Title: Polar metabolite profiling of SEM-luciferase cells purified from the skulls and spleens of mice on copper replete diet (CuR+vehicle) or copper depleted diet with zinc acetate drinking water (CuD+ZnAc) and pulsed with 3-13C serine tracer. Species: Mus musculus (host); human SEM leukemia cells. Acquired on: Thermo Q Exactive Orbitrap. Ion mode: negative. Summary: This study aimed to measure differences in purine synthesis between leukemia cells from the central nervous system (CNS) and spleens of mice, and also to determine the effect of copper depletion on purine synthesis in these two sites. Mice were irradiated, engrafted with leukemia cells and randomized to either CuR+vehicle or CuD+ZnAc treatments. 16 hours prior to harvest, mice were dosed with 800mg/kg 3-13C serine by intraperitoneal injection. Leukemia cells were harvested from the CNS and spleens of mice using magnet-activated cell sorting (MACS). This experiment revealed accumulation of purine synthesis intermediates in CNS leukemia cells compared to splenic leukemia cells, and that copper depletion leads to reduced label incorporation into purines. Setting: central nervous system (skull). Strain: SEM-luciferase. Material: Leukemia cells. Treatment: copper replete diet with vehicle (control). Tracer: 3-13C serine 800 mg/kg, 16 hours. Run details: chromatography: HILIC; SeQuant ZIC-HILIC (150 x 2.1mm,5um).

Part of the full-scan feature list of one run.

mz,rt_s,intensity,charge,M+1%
153.991,648,8.3e5,-,-
429.090,648,3.9e5,-,-
197.969,648,2.1e5,-,-
185.083,648,1.9e5,-,-
226.997,648,1.4e5,-,-
373.102,650,4.3e6,1,16
451.075,650,5.5e5,-,-
299.042,650,3.3e5,-,-
357.048,650,3.2e5,-,-
471.079,650,2.9e5,-,-
206.031,650,2.6e5,-,-
145.062,650,2.4e5,-,-
281.032,650,1.4e5,-,-
213.007,650,1.4e5,-,-
367.053,651,1.5e6,-,-
241.060,651,5.5e5,-,-
539.071,651,3.1e5,-,-
171.103,651,2.8e5,-,-
260.993,651,2.5e5,-,-
425.083,652,2.3e6,1,19
341.074,652,2.1e6,1,18
245.031,652,1.4e6,1,11
742.074,652,7.5e5,1,46
186.047,652,3.5e5,-,-
291.018,652,2.9e5,-,-
189.041,652,2.6e5,-,-
101.061,652,2.3e5,-,-
337.332,652,1.6e5,-,-
123.995,652,1.5e5,-,-
335.008,653,3.8e6,1,10
145.015,653,2.9e6,-,-
303.018,653,1.2e6,1,10
334.012,653,9.8e5,1,21
295.032,653,5.1e5,-,-
156.031,653,3.3e5,-,-
246.991,653,3.1e5,-,-
365.996,653,2.5e5,-,-
337.043,653,2.4e5,-,-
493.066,653,2.3e5,-,-
168.031,653,1.9e5,-,-
